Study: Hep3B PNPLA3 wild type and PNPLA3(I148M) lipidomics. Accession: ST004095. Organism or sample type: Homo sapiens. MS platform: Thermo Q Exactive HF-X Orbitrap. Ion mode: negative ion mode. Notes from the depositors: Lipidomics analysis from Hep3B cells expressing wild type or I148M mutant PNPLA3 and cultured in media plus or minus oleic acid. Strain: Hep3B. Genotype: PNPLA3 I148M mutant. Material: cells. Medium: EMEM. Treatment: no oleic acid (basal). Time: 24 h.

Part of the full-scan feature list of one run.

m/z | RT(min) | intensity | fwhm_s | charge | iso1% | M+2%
1264.753 | 16.44 | 1.0e5 | 5 | 1 | 108 | 47
812.620 | 16.44 | 9.8e4 | 9 | - | - | -
1310.750 | 16.44 | 9.3e4 | 7 | 1 | 58 | -
1197.783 | 16.44 | 8.1e4 | 5 | 1 | 73 | 33
710.650 | 16.44 | 8.0e4 | 27 | - | - | -
1238.749 | 16.44 | 5.8e4 | 5 | 1 | 65 | 48
741.569 | 16.44 | 3.7e4 | 14 | - | - | -
295.228 | 16.44 | 3.7e4 | 18 | - | - | -
1316.767 | 16.46 | 3.1e5 | 6 | 1 | 75 | 32
830.606 | 16.46 | 2.0e5 | 6 | 1 | 53 | -
1170.765 | 16.46 | 1.9e5 | 6 | 1 | 76 | 77
1332.738 | 16.46 | 7.0e4 | 5 | 1 | 74 | -
1452.742 | 16.46 | 5.8e4 | 6 | 1 | 100 | -
1400.722 | 16.46 | 5.2e4 | 5 | - | - | -
1266.831 | 16.46 | 5.2e4 | 4 | - | - | -
1494.942 | 16.47 | 8.2e4 | 6 | 1 | 108 | 48
1385.886 | 16.47 | 6.6e4 | 6 | - | - | -
939.680 | 16.47 | 5.4e4 | 22 | 1 | 74 | -
582.530 | 16.47 | 5.1e4 | 13 | - | - | -
541.483 | 16.47 | 3.5e4 | 14 | - | - | -
692.620 | 16.49 | 1.7e5 | 5 | 1 | 42 | -
760.608 | 16.49 | 1.1e5 | 5 | 1 | 74 | -
481.332 | 16.49 | 9.7e4 | 13 | 1 | 48 | -
214.388 | 16.49 | 4.7e4 | 8 | - | - | -
249.034 | 16.49 | 4.4e4 | 19 | - | - | -
910.659 | 16.50 | 2.1e5 | 8 | 1 | 52 | 30
753.532 | 16.50 | 6.6e4 | 6 | - | - | -
584.533 | 16.50 | 3.4e4 | 16 | - | - | -
250.964 | 16.52 | 7.6e4 | 51 | - | - | -
685.544 | 16.52 | 7.4e4 | 6 | 1 | 34 | -
632.598 | 16.52 | 6.0e4 | 4 | - | - | -
695.595 | 16.52 | 4.2e4 | 5 | - | - | -
1207.811 | 16.52 | 3.7e4 | 12 | - | - | -
874.700 | 16.53 | 2.8e5 | 5 | 1 | 53 | 21
898.700 | 16.53 | 1.8e5 | 6 | 1 | 67 | 15
668.577 | 16.53 | 8.2e4 | 5 | 1 | 45 | -
796.668 | 16.53 | 5.1e4 | 7 | - | - | -
852.694 | 16.53 | 4.1e4 | 5 | - | - | -
942.687 | 16.53 | 3.6e4 | 5 | - | - | -
834.678 | 16.55 | 1.9e5 | 17 | 1 | 26 | -
274.977 | 16.55 | 5.5e4 | 13 | - | - | -
248.945 | 16.55 | 5.0e4 | 10 | - | - | -
248.890 | 16.55 | 4.2e4 | 8 | - | - | -
966.687 | 16.55 | 3.6e4 | 5 | - | - | -
1291.862 | 16.56 | 6.3e4 | 5 | 1 | 66 | -
708.615 | 16.58 | 4.5e4 | 6 | - | - | -
730.577 | 16.59 | 8.4e4 | 7 | 1 | 45 | -
1165.766 | 16.59 | 8.0e4 | 11 | 1 | 71 | -
776.603 | 16.59 | 5.8e4 | 5 | - | - | -
892.606 | 16.59 | 4.9e4 | 8 | - | - | -
824.618 | 16.61 | 3.1e5 | 7 | 1 | 53 | 18
1397.888 | 16.61 | 1.8e5 | 8 | 1 | 84 | 31
1208.825 | 16.61 | 6.5e4 | 5 | 1 | 71 | -
1465.874 | 16.61 | 3.8e4 | 6 | 1 | 102 | -
312.172 | 16.62 | 4.6e4 | 119 | - | - | -
786.602 | 16.65 | 2.9e5 | 9 | 1 | 44 | 15
624.594 | 16.65 | 2.0e5 | 6 | 1 | 33 | -
894.662 | 16.65 | 7.0e4 | 17 | 1 | 47 | -
854.590 | 16.65 | 4.3e4 | 15 | - | - | -
848.616 | 16.67 | 2.4e5 | 6 | 1 | 54 | -
796.629 | 16.67 | 2.0e5 | 5 | - | - | -
728.642 | 16.67 | 1.7e5 | 5 | 1 | 29 | -
1210.804 | 16.67 | 8.7e4 | 7 | - | - | -
400.909 | 16.67 | 4.7e4 | 34 | - | - | -
718.615 | 16.67 | 4.5e4 | 4 | - | - | -
1191.781 | 16.67 | 3.6e4 | 25 | 1 | 75 | -
228.963 | 16.67 | 3.5e4 | 54 | - | - | -
877.700 | 16.68 | 4.2e4 | 14 | - | - | -
362.875 | 16.68 | 3.8e4 | 79 | - | - | -
559.440 | 16.68 | 3.5e4 | 57 | - | - | -
790.602 | 16.68 | 3.5e4 | 5 | 1 | 80 | -
1018.742 | 16.70 | 2.8e5 | 10 | 1 | 60 | 20
719.587 | 16.70 | 1.1e5 | 14 | - | - | -
722.591 | 16.70 | 1.0e5 | 6 | 1 | 47 | -
496.482 | 16.70 | 9.5e4 | 92 | - | - | -
446.906 | 16.70 | 7.4e4 | 49 | - | - | -
692.949 | 16.70 | 3.7e4 | 5 | - | - | -
654.605 | 16.71 | 1.0e5 | 5 | 1 | 39 | -
1086.728 | 16.71 | 4.5e4 | 8 | - | - | -
831.596 | 16.71 | 4.1e4 | 23 | - | - | -
701.510 | 16.71 | 3.5e4 | 29 | - | - | -
1220.824 | 16.73 | 5.2e4 | 4 | 1 | 98 | -
230.986 | 16.73 | 3.7e4 | 17 | - | - | -
1195.812 | 16.73 | 3.5e4 | 5 | - | - | -
249.031 | 16.73 | 3.5e4 | 32 | - | - | -
913.663 | 16.74 | 3.1e5 | 18 | - | - | -
836.617 | 16.74 | 2.3e5 | 6 | 1 | 45 | -
858.624 | 16.74 | 1.3e5 | 20 | 1 | 52 | -
896.637 | 16.74 | 7.2e4 | 13 | 1 | 54 | -
874.596 | 16.74 | 6.4e4 | 4 | 1 | 46 | -
212.964 | 16.74 | 4.6e4 | 54 | - | - | -
387.103 | 16.74 | 3.5e4 | 35 | - | - | -
229.937 | 16.74 | 3.4e4 | 57 | - | - | -
826.677 | 16.76 | 1.4e5 | 6 | 1 | 49 | -
940.670 | 16.76 | 1.3e5 | 5 | 1 | 61 | -
785.652 | 16.76 | 1.3e5 | 17 | - | - | -
1059.890 | 16.76 | 1.1e5 | 6 | 1 | 80 | -
981.651 | 16.76 | 9.5e4 | 17 | 1 | 58 | -
1125.847 | 16.76 | 6.3e4 | 4 | 1 | 113 | -
1049.638 | 16.76 | 5.6e4 | 19 | 1 | 68 | -
